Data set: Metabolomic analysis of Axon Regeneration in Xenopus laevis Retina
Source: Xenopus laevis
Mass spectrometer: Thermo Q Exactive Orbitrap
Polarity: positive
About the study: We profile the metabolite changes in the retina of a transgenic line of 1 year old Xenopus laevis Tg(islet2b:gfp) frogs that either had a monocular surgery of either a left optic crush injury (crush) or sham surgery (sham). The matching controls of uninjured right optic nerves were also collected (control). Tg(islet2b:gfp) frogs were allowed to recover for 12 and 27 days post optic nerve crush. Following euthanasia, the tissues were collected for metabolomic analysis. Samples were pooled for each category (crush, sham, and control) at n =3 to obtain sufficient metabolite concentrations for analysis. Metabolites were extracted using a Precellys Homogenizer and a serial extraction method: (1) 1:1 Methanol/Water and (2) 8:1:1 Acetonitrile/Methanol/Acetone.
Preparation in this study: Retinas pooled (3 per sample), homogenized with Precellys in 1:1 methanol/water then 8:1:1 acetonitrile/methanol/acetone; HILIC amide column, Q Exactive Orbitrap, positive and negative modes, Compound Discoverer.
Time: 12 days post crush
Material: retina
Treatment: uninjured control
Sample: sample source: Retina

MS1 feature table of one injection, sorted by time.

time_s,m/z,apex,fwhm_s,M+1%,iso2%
113,472.3629,3.1e5,3,-,-
113,440.3577,3.1e5,3,-,-
113,204.0590,3.0e5,3,-,-
113,340.3208,3.0e5,3,-,-
113,372.2587,3.0e5,3,-,-
113,102.0554,2.9e5,3,-,-
113,172.9797,2.9e5,3,-,-
113,391.1930,2.9e5,3,-,-
113,439.2217,2.9e5,3,-,-
113,729.4174,2.8e5,3,-,-
113,242.2475,2.8e5,3,-,-
113,415.3026,2.8e5,3,-,-
113,403.1931,2.8e5,3,-,-
113,585.2879,2.8e5,3,-,-
113,449.3482,2.8e5,3,-,-
113,473.3444,2.7e5,3,-,-
113,399.2501,2.7e5,3,-,-
113,399.3076,2.7e5,4,-,-
113,252.1439,2.6e5,3,-,-
113,144.1382,2.6e5,3,-,-
113,81.9884,2.6e5,4,-,-
113,589.2712,2.5e5,3,-,-
113,230.2476,2.5e5,4,-,-
113,366.3210,2.5e5,3,-,-
113,542.4257,2.5e5,4,-,-
113,334.2869,2.5e5,3,-,-
113,214.2164,2.5e5,4,-,-
113,459.3288,2.5e5,3,-,-
113,531.3863,2.4e5,5,-,-
113,396.3317,2.4e5,3,-,-
113,528.4099,2.4e5,3,-,-
113,276.2687,2.4e5,3,-,-
113,159.1127,2.4e5,4,-,-
113,371.2762,2.4e5,6,-,-
113,830.5022,2.4e5,3,-,-
113,425.2866,2.4e5,9,-,-
113,340.2575,2.4e5,6,-,-
113,648.3795,2.4e5,3,-,-
113,140.0681,2.4e5,6,-,-
113,336.3104,2.3e5,3,-,-
113,116.1436,2.3e5,5,-,-
113,358.2582,2.3e5,3,-,-
113,303.1413,2.3e5,3,-,-
113,546.3992,2.3e5,3,-,-
113,536.3648,2.3e5,3,-,-
113,316.3209,2.3e5,4,-,-
113,703.3785,2.3e5,3,-,-
113,468.4408,2.3e5,3,-,-
113,569.3140,2.3e5,4,-,-
113,121.0164,2.2e5,5,-,-
113,122.0966,2.2e5,3,-,-
113,600.4673,2.2e5,4,-,-
113,614.4830,2.2e5,4,-,-
113,328.3204,2.2e5,6,-,-
113,362.3048,2.2e5,6,-,-
113,401.2871,2.2e5,4,-,-
113,322.2949,2.2e5,3,-,-
113,453.1670,2.2e5,3,-,-
113,669.4179,2.2e5,6,-,-
113,376.3570,2.1e5,5,-,-
113,658.5091,2.1e5,3,-,-
113,286.2735,2.1e5,4,-,-
113,156.0420,2.1e5,9,-,-
113,280.1907,2.1e5,3,-,-
113,283.1748,2.1e5,3,-,-
113,385.2917,2.1e5,8,-,-
113,206.1022,2.1e5,3,-,-
113,115.1232,2.0e5,4,-,-
113,652.4104,2.0e5,5,-,-
113,763.3782,2.0e5,4,-,-
113,465.2607,2.0e5,3,-,-
113,586.4521,2.0e5,3,-,-
113,224.1854,1.9e5,3,-,-
113,452.3942,1.9e5,5,-,-
113,452.3214,1.9e5,3,-,-
113,416.2272,1.9e5,3,-,-
113,506.3241,1.9e5,3,-,-
113,504.3369,1.8e5,6,-,-
113,336.2739,1.8e5,3,-,-
113,190.1072,1.8e5,6,-,-
113,688.5197,1.8e5,6,-,-
113,222.1698,1.8e5,4,-,-
113,340.3572,1.8e5,3,-,-
113,347.1304,1.8e5,4,-,-
113,572.4363,1.8e5,4,-,-
113,354.2844,1.8e5,4,-,-
113,445.3128,1.8e5,3,-,-
113,597.1310,1.7e5,6,-,-
113,422.3836,1.7e5,4,-,-
113,317.0487,1.7e5,6,-,-
113,444.3080,1.7e5,9,-,-
113,301.2159,1.6e5,4,-,-
113,168.0653,1.6e5,8,-,-
113,474.2911,1.6e5,4,-,-
113,416.2850,1.6e5,4,-,-
113,407.0495,1.6e5,3,-,-
113,441.1765,1.6e5,6,-,-
113,155.1178,1.6e5,4,-,-
113,309.2266,1.6e5,4,-,-
113,630.4776,1.6e5,6,-,-
113,91.0538,1.6e5,4,-,-
113,106.0866,1.5e5,4,-,-
113,502.3724,1.5e5,6,-,-
113,117.1025,1.5e5,3,-,-
113,702.5353,1.5e5,6,-,-
113,796.5411,1.5e5,4,-,-
117,460.2679,2.5e5,4,39,-
117,353.1847,2.5e5,4,-,-
118,79.9902,8.6e5,4,-,-
118,106.0458,1.6e5,5,-,-
123,300.3253,1.4e6,4,19,-
123,352.1815,1.1e6,4,20,-
123,133.0759,1.0e6,4,11,-
123,300.2009,9.7e5,4,13,-
123,318.2914,8.9e5,4,19,29
123,217.1042,8.9e5,4,8,-
123,256.1748,7.9e5,4,12,-
123,282.3149,7.8e5,4,19,23
123,305.1563,7.4e5,4,12,-
123,261.1303,7.4e5,4,10,-
123,198.0974,6.2e5,4,-,-
123,337.1455,6.2e5,4,25,-
123,125.1073,6.2e5,4,6,-
123,167.1540,6.1e5,4,7,-
123,88.1125,5.7e5,4,-,-
123,273.1665,5.7e5,4,-,-
123,233.2007,5.6e5,4,16,-
123,346.3095,5.4e5,4,22,-
123,105.1106,5.4e5,4,-,-
123,118.0863,5.1e5,4,-,-
123,132.1018,4.7e5,4,-,-
123,349.1823,4.4e5,4,-,-
123,228.2681,4.3e5,4,17,-
123,212.1488,4.3e5,4,-,-
123,79.9902,4.2e5,5,-,-
123,141.1384,4.0e5,4,-,-
123,195.1224,3.6e5,4,-,-
123,139.0500,3.4e5,4,-,-
123,220.0898,3.3e5,4,-,-
123,314.3045,3.3e5,4,16,-
123,240.1799,3.2e5,4,-,-
123,483.1642,3.1e5,4,33,-
123,118.1227,3.1e5,4,-,-
123,318.2784,3.0e5,4,26,-
123,460.2680,3.0e5,4,-,-
123,342.1010,2.9e5,4,-,-
123,429.3716,2.9e5,4,32,-
123,144.9819,2.9e5,4,-,-
123,132.0031,2.9e5,4,-,-
123,313.3204,2.9e5,4,21,-
123,393.2084,2.8e5,4,18,-
123,326.3772,2.7e5,5,-,-
123,208.1175,2.7e5,4,-,-
123,301.0746,2.6e5,4,-,-
123,155.1442,2.6e5,4,-,-
123,147.1207,2.6e5,4,-,-
123,251.1848,2.6e5,4,-,-
123,139.1227,2.6e5,4,-,-
123,268.2111,2.5e5,4,-,-
123,312.2888,2.5e5,4,-,-
123,239.1483,2.5e5,4,-,-
123,270.2785,2.5e5,4,17,-
123,365.1564,2.5e5,4,-,-
123,95.0607,2.4e5,5,-,-
123,371.0913,2.4e5,4,-,-
123,478.2918,2.3e5,4,32,39
123,348.3252,2.3e5,4,26,40
123,285.2893,2.3e5,4,23,-
123,271.2737,2.2e5,4,-,-
123,308.2423,2.2e5,4,-,-
123,215.1250,2.2e5,4,-,-
123,173.0782,2.1e5,4,-,-
123,296.2941,2.1e5,4,-,-
123,557.1780,2.1e5,4,47,-
123,321.1302,2.1e5,4,-,-
123,328.2321,2.1e5,4,-,-
123,277.1043,2.1e5,4,-,-
123,277.0771,2.1e5,4,-,-
123,409.1824,2.0e5,4,30,-
123,299.3050,2.0e5,4,-,-
123,421.3160,1.9e5,4,-,-
123,123.0553,1.9e5,4,-,-
123,203.1750,1.9e5,4,-,-
123,393.2849,1.9e5,4,-,-
123,387.0861,1.9e5,4,-,-
123,119.1179,1.8e5,4,-,-
123,342.3359,1.7e5,4,-,-
123,127.1229,1.7e5,4,-,-
123,146.0186,1.7e5,4,-,-
123,331.2082,1.7e5,4,-,-
123,130.1589,1.7e5,4,-,-
123,366.2912,1.7e5,4,-,-
123,242.2837,1.6e5,4,-,-
123,553.3124,1.6e5,4,-,-
123,116.1071,1.6e5,4,-,-
123,449.2862,1.6e5,4,-,-
123,338.2599,1.6e5,4,-,-
123,527.2733,1.6e5,4,-,-
123,587.2734,1.5e5,4,28,-
123,453.2083,1.5e5,4,-,-
123,537.3384,1.5e5,4,-,-
123,160.1329,1.5e5,4,-,-
123,173.1070,1.4e5,4,-,-
124,102.1279,6.4e5,4,6,-
124,123.0790,3.6e5,4,-,-
124,81.0452,3.3e5,5,-,-
124,100.1123,2.9e5,4,-,-
124,354.1476,2.7e5,5,-,-
124,652.4096,2.0e5,4,-,-
124,115.1230,1.8e5,4,-,-
124,345.2302,1.8e5,4,-,-
124,111.0918,1.8e5,5,-,-
124,106.0864,1.8e5,5,-,-
141,79.9902,6.5e5,6,-,-
141,146.0185,1.4e5,4,-,-
144,133.0758,1.5e6,6,9,-
144,125.1072,1.4e6,6,8,-
144,88.1124,1.3e6,6,5,-
144,256.1747,1.3e6,6,9,-
144,353.1443,1.2e6,6,24,-
144,388.2529,1.2e6,6,14,-
144,81.0452,9.8e5,5,-,-
144,346.3094,9.3e5,6,21,-
144,233.2006,8.3e5,6,16,-
144,282.3147,8.2e5,6,20,9
144,212.1487,8.1e5,6,-,-
144,95.0607,7.9e5,5,7,-
144,217.1041,7.8e5,6,-,-
144,305.1561,7.8e5,6,11,-
144,240.1798,7.5e5,4,-,-
144,432.2791,7.4e5,6,22,-
144,123.0790,7.4e5,6,-,-
144,277.1133,7.1e5,6,19,-
144,228.2680,7.0e5,6,16,-
144,195.1222,7.0e5,6,-,-
144,251.1846,7.0e5,4,-,-
144,261.1301,6.8e5,6,13,-
144,198.0972,6.6e5,6,-,-
144,220.0897,6.5e5,4,-,-
144,167.1539,6.4e5,6,-,-
144,532.3828,6.1e5,6,29,-
144,141.1383,6.1e5,6,-,-
144,273.1664,5.9e5,6,14,-
144,326.3771,5.6e5,6,24,-
144,87.0920,5.3e5,4,-,-
144,268.2110,5.2e5,6,-,-
144,429.3715,5.2e5,4,27,-
144,476.3052,5.2e5,6,22,-
144,308.2422,5.1e5,6,11,-
144,87.1002,5.1e5,6,-,-
144,313.3203,5.0e5,6,22,-
144,576.4090,5.0e5,6,37,-
144,208.1174,5.0e5,6,-,-
144,620.4351,5.0e5,6,33,-
144,132.1017,4.9e5,6,-,-
144,139.1227,4.9e5,6,-,-
144,118.0862,4.9e5,6,-,-
144,483.1640,4.9e5,6,33,-
144,388.3925,4.8e5,6,26,-
144,118.1226,4.8e5,6,-,-
144,488.3567,4.7e5,6,31,-
144,460.2678,4.7e5,4,28,-
144,314.3043,4.7e5,6,22,-
144,300.2888,4.6e5,5,20,25
144,299.3049,4.6e5,4,16,-
144,566.3439,4.6e5,6,32,30
144,368.4240,4.6e5,6,23,-
144,69.0453,4.5e5,4,-,-
144,349.1822,4.4e5,6,-,-
144,100.1123,4.3e5,5,-,-
144,610.3699,4.3e5,6,33,31
144,444.3305,4.2e5,6,24,-
144,277.0769,4.2e5,6,-,-
144,182.1899,4.1e5,6,16,-
144,285.2892,4.0e5,6,19,-
144,271.2736,4.0e5,6,-,-
144,296.2423,4.0e5,4,-,-
144,318.2783,3.8e5,6,29,-
144,190.0858,3.8e5,4,-,-
144,348.3251,3.8e5,6,23,52
144,239.1482,3.8e5,4,-,-
144,336.2362,3.8e5,4,-,-
144,328.2319,3.7e5,5,17,28
144,196.2055,3.6e5,6,-,-
144,522.3178,3.6e5,6,27,33
144,557.1778,3.6e5,6,46,-
144,130.1588,3.5e5,6,-,-
144,654.3960,3.4e5,6,35,-
144,664.4612,3.2e5,6,42,-
144,387.0860,3.1e5,6,29,-
144,366.2911,3.1e5,6,27,37
144,371.0912,3.0e5,6,30,-
144,244.1901,3.0e5,5,-,-
144,195.1487,3.0e5,6,-,-
144,393.2083,3.0e5,6,13,-
144,312.2886,2.9e5,6,-,-
144,374.3406,2.9e5,6,38,-
144,111.0917,2.9e5,6,-,-
144,421.3160,2.8e5,6,19,-
144,91.0544,2.8e5,6,-,-
144,127.1228,2.8e5,6,-,-
144,270.2784,2.8e5,6,-,-
144,478.2917,2.8e5,6,30,34
144,258.2783,2.7e5,6,-,-
144,250.2006,2.7e5,6,-,-
144,82.0530,2.7e5,5,-,-
144,698.4223,2.6e5,6,38,23
144,365.1562,2.6e5,6,-,-
144,322.1344,2.6e5,4,-,-
144,148.0964,2.5e5,6,-,-
144,409.1822,2.5e5,6,-,-
144,173.1069,2.5e5,6,-,-
144,144.9818,2.4e5,6,-,-
144,285.3272,2.4e5,6,-,-
144,338.2598,2.4e5,6,-,-
144,116.1070,2.4e5,6,-,-
144,708.4874,2.4e5,6,-,-
144,270.3146,2.4e5,6,-,-
144,114.1277,2.4e5,6,-,-
144,222.1694,2.3e5,6,-,-
144,242.2835,2.2e5,6,-,-
144,342.1008,2.2e5,6,26,-
144,331.2081,2.2e5,6,-,-
144,326.2527,2.2e5,6,-,-
144,495.0891,2.2e5,6,23,-
144,393.2847,2.1e5,6,-,-
144,179.0633,2.1e5,6,-,-
144,493.3121,2.1e5,6,34,-
144,217.0771,2.0e5,7,-,-
144,119.1178,2.0e5,6,-,-
144,321.1300,2.0e5,6,-,-
144,434.2656,2.0e5,4,-,-
144,203.1749,2.0e5,6,-,-
144,342.3356,2.0e5,6,-,-
144,296.2938,2.0e5,6,-,-
144,155.1441,1.9e5,6,-,-
144,301.0742,1.9e5,6,-,-
144,97.0399,1.9e5,5,-,-
144,119.0854,1.9e5,6,-,-
144,347.1296,1.9e5,4,-,-
144,139.0499,1.9e5,6,-,-
144,173.0780,1.9e5,6,-,-
144,193.1331,1.8e5,5,-,-
144,400.3046,1.8e5,6,-,-
144,394.3515,1.8e5,4,-,-
144,453.2082,1.8e5,6,-,-
144,405.0521,1.7e5,6,-,-
144,299.1204,1.7e5,4,-,-
144,215.1248,1.7e5,6,-,-
144,430.2424,1.7e5,4,-,-
144,277.1042,1.7e5,6,-,-
144,224.1850,1.7e5,6,-,-
144,160.1328,1.7e5,6,-,-
144,295.0874,1.7e5,6,-,-
144,599.3885,1.7e5,5,-,-
144,336.3098,1.7e5,6,-,-
144,438.3776,1.7e5,6,-,-
144,537.3382,1.7e5,6,-,-
144,330.3145,1.6e5,6,-,-
144,322.2943,1.6e5,4,-,-
144,97.0763,1.6e5,4,-,-
144,553.3121,1.6e5,6,-,-
144,597.3382,1.5e5,6,40,-
144,336.2732,1.5e5,4,-,-
144,511.0841,1.5e5,6,-,-
144,380.3358,1.4e5,6,-,-
145,102.1279,5.8e5,7,-,-
145,312.3615,2.4e5,6,-,-
145,132.0030,2.1e5,7,-,-
145,106.0864,1.7e5,4,-,-
145,437.2346,1.7e5,6,-,-
149,195.1228,1.5e6,3,-,-
149,256.1753,1.5e6,4,10,-
149,132.1020,1.4e6,3,-,-
149,228.2686,1.4e6,4,13,-
149,282.3155,1.4e6,4,20,22
149,273.1671,1.3e6,4,13,-
149,277.1140,1.3e6,4,16,-
149,261.1308,1.3e6,3,11,-
149,139.1230,1.3e6,3,-,-
149,118.0865,1.2e6,4,-,-
149,344.2276,1.2e6,4,15,-
149,118.1229,1.2e6,4,-,-
149,305.1569,1.1e6,4,13,-
149,212.1492,9.8e5,4,9,-
149,198.0977,9.7e5,4,-,-
149,388.2535,9.4e5,4,13,-
149,100.1125,9.4e5,4,-,-
149,239.1488,8.6e5,3,-,-
149,144.9822,8.5e5,4,-,-
149,368.4248,8.5e5,4,23,-
149,130.1591,8.4e5,4,-,-
149,182.1903,8.4e5,4,13,-
149,240.1804,8.3e5,4,-,-
149,326.3779,8.1e5,4,20,-
149,208.1179,8.1e5,4,-,-
149,220.0903,7.9e5,3,-,-
149,336.2371,7.0e5,4,-,-
149,196.2060,6.9e5,4,14,-
149,127.1231,6.8e5,4,-,-
